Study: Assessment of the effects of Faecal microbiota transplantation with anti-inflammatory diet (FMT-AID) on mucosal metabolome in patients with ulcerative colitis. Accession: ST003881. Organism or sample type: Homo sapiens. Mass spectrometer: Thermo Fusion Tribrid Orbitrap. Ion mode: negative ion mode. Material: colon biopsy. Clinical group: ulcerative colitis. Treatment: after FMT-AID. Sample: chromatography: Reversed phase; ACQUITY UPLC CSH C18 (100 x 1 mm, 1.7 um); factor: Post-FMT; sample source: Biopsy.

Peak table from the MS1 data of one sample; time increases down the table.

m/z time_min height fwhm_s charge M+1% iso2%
329.183 5.70 1.1e4 9 - - -
466.194 5.70 7.9e3 7 - - -
461.189 5.70 7.8e3 14 - - -
232.935 5.70 7.1e3 23 - - -
606.075 5.73 7.6e4 224 - - -
431.179 5.73 4.9e4 9 - - -
430.195 5.73 2.8e4 7 - - -
314.172 5.73 2.3e4 11 - - -
360.178 5.73 1.7e4 14 - - -
359.194 5.73 1.5e4 12 - - -
336.120 5.73 1.4e4 20 - - -
297.143 5.73 1.3e4 9 - - -
336.891 5.73 9.5e3 96 - - -
268.869 5.73 8.4e3 92 - - -
162.982 5.73 7.5e3 11 - - -
143.934 5.73 6.9e3 11 - - -
259.130 5.76 3.0e4 9 - - -
342.131 5.76 1.6e4 11 - - -
284.162 5.76 1.6e4 11 - - -
627.123 5.76 1.3e4 181 - - -
708.394 5.76 1.2e4 7 - - -
476.072 5.76 8.7e3 60 - - -
292.130 5.79 4.6e4 11 - - -
322.141 5.79 1.1e4 14 - - -
356.183 5.79 8.8e3 18 - - -
163.941 5.79 8.5e3 66 - - -
337.888 5.79 6.5e3 20 - - -
248.078 5.79 6.2e3 21 - - -
146.961 5.82 4.5e4 425 - - -
417.199 5.82 2.5e4 16 - - -
434.026 5.82 2.0e4 9 - - -
290.115 5.82 2.0e4 9 - - -
325.862 5.82 1.9e4 128 - - -
417.036 5.82 1.8e4 7 - - -
445.194 5.82 1.7e4 14 - - -
447.210 5.82 1.4e4 9 - - -
502.216 5.82 8.1e3 9 - - -
73.029 5.82 7.7e3 83 - - -
127.004 5.82 7.4e3 30 - - -
286.908 5.82 7.3e3 69 - - -
90.994 5.85 4.6e4 23 - - -
584.378 5.85 3.0e4 9 - - -
814.396 5.85 2.0e4 7 - - -
317.126 5.85 1.5e4 7 - - -
475.205 5.85 1.3e4 11 - - -
504.232 5.85 1.2e4 9 - - -
343.199 5.85 8.1e3 9 - - -
283.913 5.85 7.9e3 37 - - -
154.996 5.85 7.3e3 12 - - -
150.981 5.85 7.2e3 39 - - -
335.891 5.87 6.1e4 185 - - -
350.136 5.87 4.0e4 11 - - -
373.209 5.87 2.4e4 14 - - -
380.147 5.87 2.4e4 11 - - -
505.231 5.87 2.2e4 7 - - -
371.901 5.87 2.0e4 117 - - -
559.237 5.87 1.7e4 7 - - -
202.018 5.87 1.3e4 32 - - -
550.227 5.87 9.4e3 7 - - -
446.072 5.87 9.1e3 76 - - -
237.908 5.87 8.6e3 105 - - -
394.125 5.87 8.5e3 9 - - -
240.903 5.87 7.9e3 91 - - -
230.997 5.87 7.8e3 36 - - -
112.004 5.87 6.8e3 18 - - -
196.062 5.87 6.5e3 12 - - -
416.215 5.90 3.6e4 9 - - -
146.923 5.90 3.3e4 44 - - -
260.104 5.90 2.7e4 9 - - -
403.220 5.90 2.3e4 11 - - -
436.184 5.90 1.8e4 11 - - -
516.177 5.90 1.3e4 12 - - -
681.286 5.90 1.2e4 7 - - -
357.215 5.90 1.1e4 9 - - -
169.051 5.90 1.0e4 185 - - -
486.294 5.90 1.0e4 7 - - -
328.188 5.90 9.1e3 7 - - -
160.893 5.90 9.1e3 78 - - -
226.928 5.90 8.4e3 92 - - -
500.309 5.90 6.4e3 11 - - -
139.015 5.90 5.7e3 12 - - -
545.258 5.93 6.6e4 9 - - -
410.157 5.93 3.3e4 9 - - -
356.147 5.93 2.1e4 14 - - -
459.210 5.93 1.9e4 12 - - -
379.162 5.93 1.7e4 16 - - -
344.183 5.93 1.4e4 7 - - -
274.120 5.93 1.3e4 7 - - -
534.293 5.93 1.0e4 7 - - -
148.939 5.93 9.8e3 25 - - -
443.866 5.93 6.7e3 25 - - -
263.140 5.96 3.9e4 12 - - -
515.284 5.96 3.9e4 11 1 27 -
90.995 5.96 3.1e4 12 - - -
369.178 5.96 1.7e4 11 - - -
470.226 5.96 1.2e4 7 - - -
443.215 5.96 1.1e4 9 - - -
142.087 5.96 9.9e3 9 - - -
517.216 5.96 9.1e3 7 - - -
289.934 5.96 8.4e3 98 - - -
437.849 5.96 7.8e3 62 - - -
333.043 5.96 7.7e3 16 - - -
208.934 5.96 7.2e3 25 - - -
173.118 5.96 6.7e3 20 - - -
137.991 5.96 6.6e3 23 - - -
138.056 5.99 8.5e4 11 - - -
91.013 5.99 4.4e4 12 - - -
182.046 5.99 3.9e4 11 - - -
281.112 5.99 2.6e4 9 - - -
328.152 5.99 2.1e4 12 - - -
489.221 5.99 1.8e4 9 - - -
799.432 5.99 1.3e4 7 - - -
371.194 5.99 1.2e4 9 - - -
250.033 5.99 1.2e4 9 - - -
189.077 5.99 1.1e4 20 - - -
222.949 5.99 9.0e3 32 - - -
170.986 5.99 8.6e3 28 - - -
277.877 5.99 8.3e3 80 - - -
139.004 5.99 7.8e3 64 - - -
464.179 5.99 6.6e3 11 - - -
650.316 6.02 2.9e4 9 1 38 -
527.213 6.02 1.9e4 9 - - -
488.236 6.02 1.6e4 9 - - -
272.967 6.02 1.5e4 142 - - -
316.532 6.02 1.5e4 36 - - -
407.158 6.02 1.2e4 25 - - -
413.205 6.02 1.1e4 12 - - -
386.205 6.02 8.9e3 7 - - -
649.082 6.02 8.5e3 103 - - -
472.242 6.02 8.0e3 41 - - -
195.989 6.02 7.7e3 82 - - -
423.002 6.02 7.6e3 16 - - -
306.919 6.02 7.2e3 75 - - -
208.054 6.02 6.9e3 18 - - -
159.894 6.02 6.6e3 41 - - -
206.973 6.05 3.3e4 311 - - -
735.333 6.05 2.8e4 9 - - -
215.083 6.05 2.0e4 7 - - -
465.583 6.05 1.8e4 78 - - -
422.157 6.05 1.6e4 7 - - -
498.257 6.05 1.2e4 7 - - -
355.199 6.05 1.2e4 9 - - -
324.037 6.05 8.8e3 32 - - -
437.168 6.05 8.5e3 11 - - -
718.291 6.08 3.9e4 16 1 32 -
502.216 6.08 3.6e4 9 - - -
90.994 6.08 3.6e4 18 - - -
516.231 6.08 2.6e4 18 - - -
428.252 6.08 2.4e4 9 - - -
332.125 6.08 2.1e4 7 - - -
660.275 6.08 1.7e4 7 - - -
427.220 6.08 1.6e4 11 - - -
560.258 6.08 1.3e4 7 - - -
485.189 6.08 8.6e3 7 - - -
202.072 6.08 7.2e3 87 - - -
190.888 6.08 6.6e3 27 - - -
393.123 6.11 2.7e4 80 - - -
387.225 6.11 2.6e4 18 - - -
603.314 6.11 2.2e4 9 2 53 -
385.209 6.11 1.2e4 21 - - -
590.268 6.11 1.0e4 9 - - -
316.888 6.11 8.7e3 73 - - -
112.988 6.11 8.6e3 11 - - -
314.024 6.11 7.8e3 12 - - -
369.000 6.11 6.7e3 14 - - -
91.099 6.11 5.4e3 16 - - -
178.978 6.14 5.3e4 307 - - -
220.065 6.14 2.7e4 12 - - -
613.332 6.14 2.4e4 9 - - -
89.026 6.14 1.8e4 44 - - -
293.151 6.14 1.7e4 11 - - -
394.162 6.14 1.6e4 11 - - -
176.960 6.14 1.4e4 308 - - -
314.172 6.14 9.8e3 20 - - -
457.230 6.14 8.5e3 9 - - -
442.279 6.14 6.4e3 7 - - -
237.917 6.14 6.3e3 41 - - -
138.980 6.17 3.2e4 263 - - -
690.311 6.17 2.1e4 11 - - -
277.123 6.17 1.1e4 7 - - -
431.215 6.17 9.9e3 27 - - -
456.210 6.17 8.2e3 7 - - -
232.935 6.17 7.4e3 37 - - -
337.888 6.17 6.3e3 27 - - -
508.205 6.20 2.3e4 16 - - -
486.221 6.20 2.0e4 11 - - -
246.968 6.20 1.9e4 185 - - -
243.172 6.20 1.6e4 11 - - -
608.222 6.20 1.5e4 7 - - -
460.108 6.20 1.3e4 69 - - -
254.917 6.20 1.1e4 215 - - -
200.986 6.20 7.0e3 18 - - -
565.048 6.23 3.5e4 252 - - -
587.269 6.23 1.9e4 9 - - -
206.046 6.23 1.9e4 7 - - -
229.874 6.23 1.9e4 174 - - -
479.179 6.23 1.7e4 9 - - -
228.960 6.23 1.6e4 135 - - -
364.152 6.23 1.6e4 18 - - -
607.078 6.23 1.5e4 199 - - -
